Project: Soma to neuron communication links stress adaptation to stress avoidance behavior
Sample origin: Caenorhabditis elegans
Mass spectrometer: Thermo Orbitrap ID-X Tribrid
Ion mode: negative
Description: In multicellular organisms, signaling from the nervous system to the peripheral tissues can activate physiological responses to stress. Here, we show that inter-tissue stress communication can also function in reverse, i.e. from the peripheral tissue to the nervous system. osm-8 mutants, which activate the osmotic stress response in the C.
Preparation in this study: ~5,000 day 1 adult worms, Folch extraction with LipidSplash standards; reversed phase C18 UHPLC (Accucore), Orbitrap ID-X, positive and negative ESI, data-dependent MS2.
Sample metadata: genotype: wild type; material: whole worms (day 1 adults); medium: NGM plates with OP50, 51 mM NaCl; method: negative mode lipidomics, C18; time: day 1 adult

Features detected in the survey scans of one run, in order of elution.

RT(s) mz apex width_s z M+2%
1112 329.1241 1.1e5 21 - -
1112 311.2226 9.3e4 141 - -
1112 321.1553 8.2e4 128 - -
1112 341.1966 7.6e4 24 - -
1112 417.1762 7.4e4 95 - -
1112 369.1915 7.4e4 21 - -
1112 359.1344 7.3e4 20 - -
1112 371.2435 7.3e4 35 - -
1112 719.4651 7.0e4 66 - -
1112 355.2850 6.9e4 46 - -
1112 521.2602 6.7e4 17 - -
1112 533.2965 6.7e4 104 - -
1112 281.1393 5.5e4 20 - -
1112 507.3539 5.4e4 23 - -
1112 313.2019 5.4e4 43 - -
1112 385.2592 5.3e4 125 - -
1114 876.6473 4.4e5 6 1 -
1114 778.6169 3.7e5 6 - -
1114 634.6129 2.7e5 6 - -
1114 949.8974 1.3e5 5 - -
1114 387.1657 9.9e4 119 - -
1114 333.1918 7.3e4 81 - -
1114 255.1599 6.9e4 136 - -
1114 309.1705 6.1e4 122 - -
1114 533.2600 5.8e4 102 - -
1114 399.2747 5.6e4 23 - -
1114 958.7419 5.5e4 18 - -
1116 794.5963 2.1e5 6 - -
1116 677.5721 1.5e5 9 1 -
1116 916.6999 1.0e5 14 1 -
1116 363.1656 7.5e4 105 - -
1116 395.1918 6.9e4 104 - -
1116 429.2491 6.5e4 20 - -
1116 443.2648 6.3e4 20 - -
1116 317.9766 5.2e4 123 - -
1117 914.7292 4.9e5 6 1 21
1117 285.1706 1.0e5 200 - -
1117 319.1760 8.7e4 129 - -
1117 371.2799 5.1e4 134 - -
1119 313.0783 2.2e5 5 - -
